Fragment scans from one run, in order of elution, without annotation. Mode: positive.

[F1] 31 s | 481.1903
120.0803:10 130.0502:2 131.0479:2 166.0853:13 167.0907:3 201.1014:2 211.0620:2 237.0524:2 262.0686:2 263.0758:2 368.1559:2 372.1683:2 397.7992:2 406.1346:2 421.1663:5 463.1821:7 478.1788:8 481.1898:100

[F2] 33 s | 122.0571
79.0529:5 90.0222:12 112.0406:6 113.9636:6 120.0707:11 122.0569:100

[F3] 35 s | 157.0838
95.0847:4 99.0443:3 105.0298:5 106.9921:4 110.0591:4 112.0733:4 114.0240:5 115.0380:4 122.0658:4 129.0166:5 139.0772:14 139.1124:4 140.0355:6 142.0179:4 143.0389:6 148.0719:6 149.1541:5 157.0850:100

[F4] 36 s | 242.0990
84.0399:6 105.0348:6 147.0895:6 147.1037:6 151.0760:6 159.0240:9 166.0444:7 167.0343:13 178.1235:9 197.1328:9 201.0071:6 203.1489:7 204.0518:5 215.1362:6 221.0360:7 225.1150:11 226.0124:5 242.1010:100

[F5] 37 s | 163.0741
86.0595:7 91.0553:7 99.0809:7 100.0714:6 105.0328:44 113.0392:9 116.9658:8 117.9760:5 136.0545:7 137.0067:5 137.0971:8 139.9824:8 145.0927:9 148.0398:6 154.0523:6 163.0761:100

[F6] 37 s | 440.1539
97.0297:10 101.0617:12 120.0597:11 143.0670:25 152.9907:15 185.0783:11 209.1303:12 228.1528:11 240.0821:19 247.1218:12 264.9269:11 279.1579:12 305.0565:11 316.0753:12 337.0996:13 406.1543:11 427.0512:20 440.1568:100

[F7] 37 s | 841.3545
85.0278:13 113.0629:31 117.0500:14 143.0694:100 145.0484:25 155.0672:18 168.0740:15 185.0800:45 203.0618:13 203.0909:58 221.1053:77 222.1043:14 279.1441:56 325.1184:18 383.1498:38 407.0939:11 440.1582:15 441.2053:17

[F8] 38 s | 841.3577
87.0426:19 97.0310:14 99.0455:9 113.0543:9 130.0959:9 143.0697:79 144.0713:11 173.0779:12 185.0834:39 189.1239:11 203.0923:66 221.1000:100 279.1441:52 383.1493:30 384.1629:8 414.3976:9 454.1749:8 587.2042:8

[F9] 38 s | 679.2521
143.0695:8 149.0625:7 163.0764:6 203.0883:8 221.1040:8 337.1059:66 338.1003:10 365.0954:7 365.1376:100 366.1378:17 367.1529:6 469.0552:5

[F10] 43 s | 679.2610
143.0733:5 185.0821:8 203.0914:5 279.1425:4 337.1049:46 338.1047:10 365.1359:100 366.1363:20 367.1430:6

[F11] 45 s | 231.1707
82.0765:5 85.0657:5 86.0957:100 87.0436:5 105.0319:10 161.0881:6 164.0688:5 205.1639:5 209.0361:5 209.0669:5 213.1552:5 231.1681:70

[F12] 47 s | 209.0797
105.0327:27 107.0886:7 134.0923:8 143.9921:5 148.0742:5 149.0572:25 149.1318:5 151.0695:6 152.1162:8 162.0555:100 165.0564:5 167.0671:6 174.9856:7 186.9680:6 199.0984:8 202.9745:8 205.0238:8 209.0784:52

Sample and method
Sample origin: Homo sapiens
Acquired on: maXis
Sample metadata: material: feces
Dataset: Danone fermentation study
Keywords: fecal, fermentation, fermented foods
